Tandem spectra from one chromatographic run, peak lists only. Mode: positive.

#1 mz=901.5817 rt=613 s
Peak m/z | relative abundance
:-: | :-:
97.025 | 36
151.149 | 25
239.235 | 23
370.266 | 47
371.278 | 21
388.267 | 32
389.277 | 27
739.525 | 37
740.513 | 29
901.582 | 999

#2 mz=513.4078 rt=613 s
Peak m/z | relative abundance
:-: | :-:
148.062 | 65
163.145 | 75
175.017 | 63
189.178 | 65
210.111 | 59
217.154 | 64
280.863 | 64
347.160 | 69
511.244 | 66
513.409 | 999

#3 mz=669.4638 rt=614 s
Peak m/z | relative abundance
:-: | :-:
115.110 | 96
173.147 | 61
245.221 | 61
281.250 | 64
323.107 | 69
622.029 | 166
661.633 | 75
667.167 | 85
667.398 | 279
669.462 | 999

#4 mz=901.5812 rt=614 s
Peak m/z | relative abundance
:-: | :-:
225.216 | 11
369.265 | 19
371.261 | 12
387.277 | 14
388.282 | 15
389.271 | 11
739.529 | 34
759.411 | 12
808.183 | 11
901.582 | 999

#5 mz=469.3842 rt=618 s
Peak m/z | relative abundance
:-: | :-:
101.027 | 95
123.112 | 84
126.089 | 96
165.121 | 82
167.143 | 99
250.227 | 87
303.048 | 95
422.442 | 80
466.518 | 119
469.384 | 999

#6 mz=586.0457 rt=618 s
Peak m/z | relative abundance
:-: | :-:
114.090 | 110
269.002 | 104
329.965 | 104
393.965 | 131
455.990 | 198
475.999 | 113
558.014 | 999
558.115 | 133
559.023 | 130
586.053 | 284

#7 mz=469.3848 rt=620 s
Peak m/z | relative abundance
:-: | :-:
149.101 | 83
170.101 | 84
189.011 | 83
242.205 | 67
243.109 | 74
437.910 | 65
451.414 | 67
466.528 | 131
467.535 | 76
469.385 | 999

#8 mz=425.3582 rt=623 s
Peak m/z | relative abundance
:-: | :-:
123.118 | 102
127.073 | 107
180.987 | 156
187.214 | 105
190.921 | 113
192.024 | 104
213.982 | 107
259.166 | 102
423.284 | 118
425.358 | 999

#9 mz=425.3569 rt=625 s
Peak m/z | relative abundance
:-: | :-:
109.102 | 137
126.966 | 176
135.115 | 121
147.080 | 178
173.140 | 152
184.996 | 137
231.181 | 125
275.117 | 168
284.047 | 131
425.359 | 999

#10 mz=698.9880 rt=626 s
Peak m/z | relative abundance
:-: | :-:
116.110 | 92
117.089 | 102
119.083 | 112
132.101 | 88
173.153 | 136
321.246 | 117
351.259 | 151
697.450 | 95
697.485 | 187
698.986 | 999

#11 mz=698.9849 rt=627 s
Peak m/z | relative abundance
:-: | :-:
117.087 | 60
181.952 | 67
321.238 | 83
352.260 | 66
365.135 | 107
369.256 | 100
438.110 | 67
471.110 | 63
697.481 | 147
698.989 | 999

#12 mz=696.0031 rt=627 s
Peak m/z | relative abundance
:-: | :-:
115.078 | 657
117.086 | 657
124.938 | 727
214.159 | 789
231.189 | 999
251.181 | 675
262.251 | 920
289.241 | 868
321.233 | 894
351.243 | 798

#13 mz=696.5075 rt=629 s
Peak m/z | relative abundance
:-: | :-:
87.044 | 628
117.091 | 628
173.154 | 799
214.165 | 638
356.278 | 828
363.170 | 999
437.195 | 666
527.137 | 752
618.364 | 676
660.454 | 704

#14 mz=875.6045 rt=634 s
Peak m/z | relative abundance
:-: | :-:
95.085 | 240
109.027 | 170
127.039 | 258
183.062 | 456
299.253 | 238
325.275 | 263
327.289 | 938
328.285 | 278
355.282 | 278
369.263 | 999

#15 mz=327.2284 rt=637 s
Peak m/z | relative abundance
:-: | :-:
115.966 | 87
117.953 | 72
128.068 | 75
128.106 | 73
167.856 | 75
171.072 | 80
215.894 | 79
230.873 | 108
243.889 | 190
327.228 | 999

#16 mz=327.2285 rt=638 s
Peak m/z | relative abundance
:-: | :-:
108.097 | 92
115.963 | 84
116.971 | 110
123.116 | 83
148.117 | 100
177.983 | 88
220.864 | 224
235.898 | 141
325.211 | 171
327.228 | 999

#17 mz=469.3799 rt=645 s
Peak m/z | relative abundance
:-: | :-:
104.971 | 70
162.993 | 73
166.004 | 77
169.037 | 75
170.997 | 74
190.004 | 74
287.176 | 176
466.530 | 95
467.294 | 70
469.382 | 999

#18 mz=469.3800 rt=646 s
Peak m/z | relative abundance
:-: | :-:
89.064 | 94
123.120 | 91
172.986 | 91
188.094 | 86
190.905 | 96
219.963 | 85
287.173 | 358
329.181 | 99
344.200 | 80
469.383 | 999

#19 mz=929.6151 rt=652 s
Peak m/z | relative abundance
:-: | :-:
110.030 | 37
145.044 | 29
192.945 | 28
384.276 | 30
416.316 | 32
429.173 | 32
599.331 | 31
768.622 | 28
920.245 | 30
929.617 | 999

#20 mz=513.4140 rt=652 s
Peak m/z | relative abundance
:-: | :-:
115.080 | 117
184.138 | 87
283.261 | 137
284.266 | 85
287.232 | 85
354.817 | 95
468.406 | 103
469.393 | 124
470.368 | 123
513.413 | 999

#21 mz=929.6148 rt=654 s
Peak m/z | relative abundance
:-: | :-:
95.083 | 42
203.016 | 41
253.261 | 46
445.031 | 39
585.339 | 45
601.209 | 41
644.183 | 42
763.527 | 40
767.581 | 45
929.615 | 999

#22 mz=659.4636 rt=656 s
Peak m/z | relative abundance
:-: | :-:
149.102 | 63
196.852 | 54
255.055 | 64
267.125 | 47
307.198 | 47
315.189 | 53
343.220 | 72
361.181 | 47
657.432 | 51
659.464 | 999

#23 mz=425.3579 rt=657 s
Peak m/z | relative abundance
:-: | :-:
118.982 | 218
126.970 | 177
131.002 | 169
153.027 | 180
158.997 | 215
174.988 | 168
185.004 | 190
189.005 | 309
199.001 | 221
425.356 | 999

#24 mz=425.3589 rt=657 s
Peak m/z | relative abundance
:-: | :-:
116.971 | 151
131.002 | 189
158.997 | 176
170.995 | 291
174.992 | 153
176.986 | 204
189.007 | 193
199.003 | 162
252.137 | 160
425.361 | 999

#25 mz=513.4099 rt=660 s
Peak m/z | relative abundance
:-: | :-:
104.973 | 82
191.069 | 86
247.875 | 86
256.266 | 117
261.913 | 82
283.093 | 82
283.268 | 121
469.375 | 128
470.369 | 147
513.409 | 999

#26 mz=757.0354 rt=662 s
Peak m/z | relative abundance
:-: | :-:
173.155 | 115
231.198 | 74
242.980 | 79
255.141 | 71
313.203 | 70
429.276 | 92
491.009 | 70
601.439 | 71
755.456 | 203
757.027 | 999

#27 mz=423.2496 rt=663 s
Peak m/z | relative abundance
:-: | :-:
167.041 | 464
170.993 | 999
176.980 | 460
185.008 | 672
187.008 | 431
191.020 | 442
199.024 | 605
213.040 | 609
229.076 | 420
341.205 | 475

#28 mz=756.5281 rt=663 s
Peak m/z | relative abundance
:-: | :-:
81.032 | 92
101.063 | 82
117.100 | 77
173.156 | 123
176.069 | 74
210.051 | 95
319.218 | 76
423.235 | 76
713.370 | 80
756.523 | 999

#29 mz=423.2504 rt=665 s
Peak m/z | relative abundance
:-: | :-:
153.023 | 486
158.998 | 598
173.010 | 537
174.990 | 999
177.008 | 483
185.008 | 665
187.027 | 520
189.013 | 867
199.025 | 753
321.147 | 530

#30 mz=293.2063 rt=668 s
Peak m/z | relative abundance
:-: | :-:
113.093 | 126
115.964 | 999
115.989 | 111
117.960 | 823
119.955 | 294
133.973 | 135
135.969 | 113
154.000 | 132
211.950 | 173
213.942 | 138

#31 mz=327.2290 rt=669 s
Peak m/z | relative abundance
:-: | :-:
115.965 | 213
116.970 | 220
210.881 | 168
215.889 | 419
217.886 | 203
233.899 | 276
238.882 | 228
243.883 | 238
263.894 | 164
327.229 | 999

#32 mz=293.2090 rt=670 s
Peak m/z | relative abundance
:-: | :-:
115.966 | 661
117.959 | 999
119.955 | 185
126.967 | 140
133.974 | 232
135.973 | 166
151.081 | 103
198.865 | 127
211.948 | 119
229.959 | 123

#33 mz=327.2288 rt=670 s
Peak m/z | relative abundance
:-: | :-:
115.964 | 159
215.890 | 231
217.887 | 199
220.873 | 128
233.897 | 146
240.874 | 118
243.886 | 189
262.891 | 134
325.211 | 154
327.227 | 999

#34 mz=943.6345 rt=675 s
Peak m/z | relative abundance
:-: | :-:
127.044 | 64
139.147 | 54
147.060 | 56
415.299 | 48
525.309 | 52
546.290 | 58
803.310 | 46
819.270 | 47
927.350 | 46
943.634 | 999

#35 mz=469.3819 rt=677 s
Peak m/z | relative abundance
:-: | :-:
122.113 | 134
186.120 | 140
187.007 | 178
235.036 | 148
264.102 | 136
305.146 | 178
341.181 | 327
343.166 | 231
467.542 | 142
469.382 | 999

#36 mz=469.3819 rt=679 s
Peak m/z | relative abundance
:-: | :-:
175.000 | 123
184.891 | 145
185.013 | 215
199.024 | 146
203.020 | 191
229.050 | 145
273.057 | 117
339.177 | 156
421.242 | 118
469.384 | 999

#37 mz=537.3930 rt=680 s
Peak m/z | relative abundance
:-: | :-:
109.100 | 59
218.980 | 43
318.790 | 45
332.294 | 44
339.192 | 55
369.204 | 58
426.797 | 46
427.162 | 45
535.328 | 162
537.393 | 999

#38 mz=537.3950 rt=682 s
Peak m/z | relative abundance
:-: | :-:
158.015 | 31
250.086 | 29
255.055 | 29
283.274 | 31
295.125 | 30
327.229 | 40
363.784 | 32
369.206 | 34
535.322 | 98
537.393 | 999

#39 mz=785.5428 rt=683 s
Peak m/z | relative abundance
:-: | :-:
115.116 | 78
117.091 | 65
181.949 | 66
247.168 | 69
258.096 | 64
281.147 | 65
437.179 | 88
584.383 | 69
783.471 | 91
785.546 | 999

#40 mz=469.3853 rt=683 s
Peak m/z | relative abundance
:-: | :-:
126.092 | 88
146.908 | 133
170.998 | 99
172.991 | 95
195.031 | 114
200.033 | 91
337.152 | 101
341.177 | 108
467.532 | 133
469.385 | 999

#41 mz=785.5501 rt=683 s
Peak m/z | relative abundance
:-: | :-:
158.993 | 99
173.151 | 91
185.135 | 85
214.160 | 90
282.041 | 83
346.121 | 78
387.287 | 80
422.157 | 81
783.524 | 85
785.546 | 999

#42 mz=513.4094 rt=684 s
Peak m/z | relative abundance
:-: | :-:
143.010 | 101
143.026 | 110
170.031 | 93
192.137 | 90
219.990 | 93
236.107 | 97
283.267 | 110
318.806 | 120
338.976 | 98
513.414 | 999

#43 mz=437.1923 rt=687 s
Peak m/z | relative abundance
:-: | :-:
137.080 | 185
155.035 | 165
158.993 | 177
171.994 | 149
199.029 | 179
199.059 | 153
313.170 | 203
327.100 | 169
435.319 | 209
437.191 | 999

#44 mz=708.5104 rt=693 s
Peak m/z | relative abundance
:-: | :-:
439.201 | 108
495.266 | 645
496.269 | 225
551.327 | 918
552.330 | 212
553.340 | 151
607.390 | 999
608.394 | 356
663.450 | 784
664.455 | 435

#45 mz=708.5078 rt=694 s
Peak m/z | relative abundance
:-: | :-:
439.202 | 199
495.265 | 999
496.270 | 279
551.328 | 834
552.332 | 269
607.390 | 848
608.392 | 369
609.402 | 100
663.451 | 597
664.454 | 290

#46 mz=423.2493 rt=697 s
Peak m/z | relative abundance
:-: | :-:
130.997 | 949
156.979 | 919
158.997 | 964
173.011 | 792
174.992 | 833
184.983 | 999
185.009 | 772
187.003 | 827
321.146 | 908
421.236 | 959

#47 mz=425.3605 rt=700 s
Peak m/z | relative abundance
:-: | :-:
142.999 | 210
157.019 | 329
158.996 | 212
167.035 | 235
181.052 | 260
185.009 | 397
187.010 | 275
189.007 | 237
205.025 | 227
425.359 | 999

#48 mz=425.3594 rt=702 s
Peak m/z | relative abundance
:-: | :-:
116.975 | 180
153.022 | 198
158.992 | 234
160.993 | 251
170.992 | 257
173.008 | 289
185.007 | 260
197.066 | 214
199.023 | 175
425.358 | 999

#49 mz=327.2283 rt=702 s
Peak m/z | relative abundance
:-: | :-:
126.965 | 99
202.862 | 100
210.884 | 137
215.887 | 333
231.864 | 107
232.851 | 81
233.897 | 201
243.881 | 110
325.214 | 183
327.229 | 999

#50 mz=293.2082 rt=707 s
Peak m/z | relative abundance
:-: | :-:
76.927 | 83
115.963 | 999
116.967 | 108
117.960 | 401
119.955 | 147
128.969 | 74
211.947 | 93
229.957 | 217
244.858 | 75
247.966 | 96

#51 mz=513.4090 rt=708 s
Peak m/z | relative abundance
:-: | :-:
118.068 | 82
139.117 | 76
228.234 | 107
238.084 | 81
256.265 | 122
284.262 | 78
326.184 | 77
343.232 | 146
346.261 | 82
513.412 | 999

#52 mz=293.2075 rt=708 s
Peak m/z | relative abundance
:-: | :-:
98.962 | 149
115.965 | 999
116.970 | 128
117.959 | 645
133.978 | 110
172.088 | 69
186.986 | 75
211.946 | 150
229.954 | 164
247.968 | 92

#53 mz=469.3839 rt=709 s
Peak m/z | relative abundance
:-: | :-:
130.157 | 94
176.988 | 123
197.062 | 131
201.023 | 114
202.993 | 90
213.042 | 103
225.035 | 130
283.090 | 151
466.533 | 97
469.379 | 999

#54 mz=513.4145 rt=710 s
Peak m/z | relative abundance
:-: | :-:
133.092 | 107
138.103 | 100
217.034 | 107
256.266 | 142
279.762 | 106
283.265 | 185
284.269 | 251
355.259 | 105
511.382 | 116
513.410 | 999

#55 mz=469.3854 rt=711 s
Peak m/z | relative abundance
:-: | :-:
112.049 | 84
121.102 | 81
157.987 | 75
158.996 | 79
201.017 | 122
205.020 | 80
341.173 | 97
466.542 | 116
467.254 | 102
469.384 | 999

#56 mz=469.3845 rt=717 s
Peak m/z | relative abundance
:-: | :-:
107.097 | 81
131.007 | 100
159.001 | 78
172.988 | 86
241.084 | 74
267.193 | 76
337.184 | 120
339.180 | 76
341.183 | 76
469.387 | 999

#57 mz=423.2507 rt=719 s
Peak m/z | relative abundance
:-: | :-:
116.987 | 680
130.997 | 600
158.997 | 686
167.036 | 600
170.995 | 668
173.008 | 619
174.995 | 999
183.040 | 582
203.022 | 711
359.213 | 815

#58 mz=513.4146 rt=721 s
Peak m/z | relative abundance
:-: | :-:
98.107 | 106
233.075 | 107
256.275 | 100
259.208 | 88
283.263 | 159
309.813 | 103
343.221 | 163
347.172 | 115
453.127 | 95
513.412 | 999

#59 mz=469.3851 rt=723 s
Peak m/z | relative abundance
:-: | :-:
141.029 | 141
142.995 | 127
185.048 | 168
199.029 | 191
209.086 | 131
235.106 | 122
295.091 | 122
466.534 | 166
467.177 | 163
469.386 | 999

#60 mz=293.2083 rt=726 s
Peak m/z | relative abundance
:-: | :-:
115.964 | 999
116.974 | 125
117.960 | 847
119.951 | 406
167.038 | 167
187.152 | 125
209.050 | 142
211.950 | 243
229.955 | 348
253.069 | 139

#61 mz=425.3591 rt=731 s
Peak m/z | relative abundance
:-: | :-:
169.056 | 155
179.001 | 132
181.053 | 139
183.041 | 145
189.008 | 157
191.003 | 130
199.028 | 140
203.016 | 132
211.073 | 167
425.359 | 999

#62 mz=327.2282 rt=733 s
Peak m/z | relative abundance
:-: | :-:
115.965 | 116
202.862 | 117
210.885 | 123
215.887 | 123
217.886 | 105
233.900 | 124
234.895 | 103
245.879 | 117
261.895 | 189
327.229 | 999

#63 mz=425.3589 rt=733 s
Peak m/z | relative abundance
:-: | :-:
160.995 | 175
170.995 | 184
174.992 | 219
176.982 | 181
185.009 | 184
189.007 | 355
199.024 | 267
203.022 | 201
337.182 | 170
425.359 | 999

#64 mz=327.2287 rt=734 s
Peak m/z | relative abundance
:-: | :-:
116.971 | 111
126.969 | 114
215.888 | 163
220.871 | 115
228.892 | 154
233.900 | 143
235.897 | 149
245.885 | 123
325.212 | 212
327.228 | 999

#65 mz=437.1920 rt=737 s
Peak m/z | relative abundance
:-: | :-:
167.036 | 82
170.994 | 86
174.041 | 85
183.053 | 88
189.001 | 141
215.182 | 87
268.118 | 125
302.986 | 83
303.921 | 96
437.187 | 999

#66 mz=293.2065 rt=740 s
Peak m/z | relative abundance
:-: | :-:
115.965 | 999
116.968 | 167
117.961 | 645
119.956 | 208
128.960 | 95
133.976 | 160
135.971 | 100
211.947 | 216
213.943 | 98
229.958 | 166

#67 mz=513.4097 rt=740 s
Peak m/z | relative abundance
:-: | :-:
151.011 | 131
166.969 | 131
256.264 | 169
283.253 | 204
283.276 | 215
301.069 | 148
328.228 | 127
343.228 | 290
347.213 | 127
513.413 | 999

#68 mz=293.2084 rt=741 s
Peak m/z | relative abundance
:-: | :-:
115.963 | 999
117.959 | 723
119.953 | 230
126.923 | 96
133.976 | 172
195.966 | 97
211.947 | 124
229.958 | 171
234.193 | 101
291.218 | 100

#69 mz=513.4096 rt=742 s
Peak m/z | relative abundance
:-: | :-:
83.047 | 132
90.984 | 163
133.972 | 147
139.110 | 123
257.273 | 120
274.270 | 123
283.264 | 185
284.279 | 123
375.236 | 165
513.410 | 999

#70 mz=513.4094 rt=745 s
Peak m/z | relative abundance
:-: | :-:
145.045 | 106
211.977 | 117
256.262 | 265
267.014 | 106
273.922 | 104
293.182 | 118
321.071 | 118
323.158 | 109
328.238 | 113
513.409 | 999

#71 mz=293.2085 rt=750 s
Peak m/z | relative abundance
:-: | :-:
97.954 | 120
105.032 | 130
115.965 | 999
117.959 | 486
118.967 | 125
126.970 | 122
133.976 | 225
211.944 | 200
229.959 | 151
247.967 | 144

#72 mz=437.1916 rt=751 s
Peak m/z | relative abundance
:-: | :-:
141.131 | 126
158.998 | 222
191.179 | 130
195.071 | 125
227.111 | 121
252.067 | 123
298.114 | 123
313.167 | 135
325.219 | 130
437.193 | 999

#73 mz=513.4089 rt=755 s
Peak m/z | relative abundance
:-: | :-:
95.089 | 161
173.083 | 165
200.993 | 144
256.270 | 279
283.268 | 181
303.239 | 130
370.331 | 134
445.141 | 147
511.169 | 138
513.412 | 999

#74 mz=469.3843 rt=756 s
Peak m/z | relative abundance
:-: | :-:
141.072 | 93
144.005 | 123
170.992 | 138
179.062 | 97
214.058 | 153
214.248 | 96
243.081 | 124
339.180 | 116
466.522 | 100
469.384 | 999

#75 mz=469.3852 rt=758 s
Peak m/z | relative abundance
:-: | :-:
140.068 | 81
170.993 | 96
175.018 | 95
177.131 | 84
184.095 | 77
185.060 | 85
218.066 | 76
337.156 | 93
467.541 | 82
469.382 | 999

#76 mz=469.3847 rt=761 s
Peak m/z | relative abundance
:-: | :-:
95.048 | 84
118.094 | 92
120.087 | 83
167.041 | 92
168.041 | 75
189.003 | 75
193.056 | 77
253.084 | 95
467.262 | 99
469.385 | 999

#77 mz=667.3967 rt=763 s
Peak m/z | relative abundance
:-: | :-:
118.985 | 180
327.047 | 160
327.228 | 245
340.149 | 160
343.222 | 233
354.971 | 160
359.189 | 163
529.368 | 178
664.579 | 160
667.398 | 999

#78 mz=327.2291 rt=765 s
Peak m/z | relative abundance
:-: | :-:
116.972 | 132
192.871 | 100
215.888 | 143
217.883 | 103
233.901 | 107
234.901 | 96
238.880 | 98
243.884 | 237
325.214 | 147
327.229 | 999

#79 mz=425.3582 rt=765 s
Peak m/z | relative abundance
:-: | :-:
145.017 | 248
157.010 | 248
174.990 | 253
183.045 | 286
185.011 | 350
186.015 | 234
189.013 | 253
193.034 | 253
213.047 | 302
425.357 | 999

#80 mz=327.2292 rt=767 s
Peak m/z | relative abundance
:-: | :-:
115.964 | 81
131.000 | 81
215.891 | 148
230.861 | 104
232.868 | 119
233.900 | 86
234.907 | 72
238.880 | 116
261.893 | 90
327.229 | 999

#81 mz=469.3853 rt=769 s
Peak m/z | relative abundance
:-: | :-:
112.081 | 100
154.996 | 104
160.035 | 106
160.977 | 116
199.053 | 118
330.185 | 98
338.183 | 98
339.163 | 106
399.175 | 98
469.384 | 999

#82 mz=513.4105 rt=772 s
Peak m/z | relative abundance
:-: | :-:
177.025 | 98
233.910 | 97
271.840 | 95
283.262 | 201
283.294 | 107
299.206 | 100
309.802 | 98
351.269 | 95
469.255 | 120
513.411 | 999

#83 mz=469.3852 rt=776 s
Peak m/z | relative abundance
:-: | :-:
145.021 | 149
185.024 | 140
199.028 | 227
227.057 | 196
274.169 | 180
302.765 | 136
339.174 | 173
423.179 | 145
466.532 | 153
469.384 | 999

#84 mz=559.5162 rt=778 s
Peak m/z | relative abundance
:-: | :-:
162.907 | 97
180.870 | 98
229.794 | 96
323.194 | 120
327.231 | 127
373.239 | 117
435.245 | 101
557.438 | 524
557.564 | 117
559.512 | 999

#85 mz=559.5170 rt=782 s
Peak m/z | relative abundance
:-: | :-:
233.074 | 173
255.056 | 129
264.096 | 135
265.182 | 145
327.221 | 244
373.224 | 141
374.243 | 133
395.221 | 121
557.440 | 566
559.518 | 999

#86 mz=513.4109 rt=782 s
Peak m/z | relative abundance
:-: | :-:
157.077 | 106
195.082 | 94
233.066 | 100
256.263 | 214
257.260 | 145
283.261 | 317
343.217 | 134
351.262 | 95
473.281 | 106
513.409 | 999

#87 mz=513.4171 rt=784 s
Peak m/z | relative abundance
:-: | :-:
90.975 | 158
98.107 | 178
164.005 | 194
237.141 | 147
283.079 | 149
283.262 | 338
299.172 | 160
381.801 | 176
387.823 | 171
513.412 | 999

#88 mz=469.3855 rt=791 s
Peak m/z | relative abundance
:-: | :-:
123.044 | 71
155.031 | 70
172.033 | 74
179.107 | 69
180.039 | 71
185.011 | 124
308.251 | 77
466.529 | 106
467.244 | 97
469.384 | 999

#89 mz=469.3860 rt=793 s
Peak m/z | relative abundance
:-: | :-:
174.990 | 109
176.029 | 106
203.023 | 146
255.090 | 101
259.135 | 102
301.215 | 116
333.313 | 110
421.283 | 122
467.532 | 94
469.385 | 999

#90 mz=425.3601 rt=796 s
Peak m/z | relative abundance
:-: | :-:
158.998 | 256
161.010 | 187
169.021 | 189
178.983 | 178
184.981 | 174
185.006 | 199
189.003 | 183
269.094 | 174
343.217 | 227
425.361 | 999

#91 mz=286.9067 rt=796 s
Peak m/z | relative abundance
:-: | :-:
115.964 | 671
192.877 | 999
210.886 | 405
217.887 | 347
221.884 | 398
228.893 | 638
230.868 | 439
235.893 | 359
251.907 | 444
285.221 | 402

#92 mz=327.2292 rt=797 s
Peak m/z | relative abundance
:-: | :-:
115.963 | 123
210.882 | 213
215.890 | 171
220.871 | 274
228.896 | 158
230.865 | 154
232.863 | 121
233.899 | 134
243.883 | 146
327.229 | 999

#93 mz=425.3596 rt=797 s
Peak m/z | relative abundance
:-: | :-:
156.977 | 137
173.008 | 175
174.986 | 170
185.008 | 184
189.005 | 163
199.025 | 133
201.024 | 138
202.065 | 132
385.162 | 170
425.362 | 999

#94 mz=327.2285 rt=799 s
Peak m/z | relative abundance
:-: | :-:
117.959 | 112
186.984 | 119
210.885 | 112
215.889 | 122
232.865 | 129
233.900 | 136
238.888 | 135
243.883 | 119
325.221 | 136
327.231 | 999

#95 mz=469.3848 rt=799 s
Peak m/z | relative abundance
:-: | :-:
171.000 | 86
174.992 | 88
186.984 | 99
189.006 | 84
203.022 | 106
241.084 | 89
273.097 | 99
342.168 | 84
426.249 | 90
469.384 | 999

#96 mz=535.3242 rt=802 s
Peak m/z | relative abundance
:-: | :-:
84.051 | 107
169.076 | 160
197.083 | 124
214.085 | 129
218.078 | 134
266.112 | 114
277.215 | 110
383.140 | 114
489.830 | 114
535.327 | 999

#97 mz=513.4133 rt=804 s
Peak m/z | relative abundance
:-: | :-:
109.102 | 116
170.016 | 79
185.019 | 88
230.053 | 92
233.926 | 91
256.259 | 110
343.219 | 124
349.134 | 101
381.325 | 84
513.411 | 999

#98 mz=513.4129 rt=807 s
Peak m/z | relative abundance
:-: | :-:
101.075 | 153
158.961 | 116
190.027 | 115
201.027 | 148
250.999 | 118
283.266 | 238
333.187 | 150
343.147 | 129
344.212 | 136
513.412 | 999

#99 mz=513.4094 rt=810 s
Peak m/z | relative abundance
:-: | :-:
90.977 | 93
107.083 | 77
138.057 | 192
210.060 | 85
256.260 | 140
283.266 | 107
328.115 | 89
343.216 | 126
511.372 | 79
513.412 | 999

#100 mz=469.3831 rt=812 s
Peak m/z | relative abundance
:-: | :-:
84.040 | 105
98.107 | 97
145.006 | 103
172.999 | 110
176.999 | 92
217.088 | 93
227.030 | 99
339.161 | 112
466.535 | 140
469.382 | 999

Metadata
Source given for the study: environmental samples
Acquired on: maXis
Preparation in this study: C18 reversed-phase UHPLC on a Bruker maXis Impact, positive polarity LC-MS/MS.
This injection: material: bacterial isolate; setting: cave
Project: Cave Bacteria Metabolic Profiling
Repository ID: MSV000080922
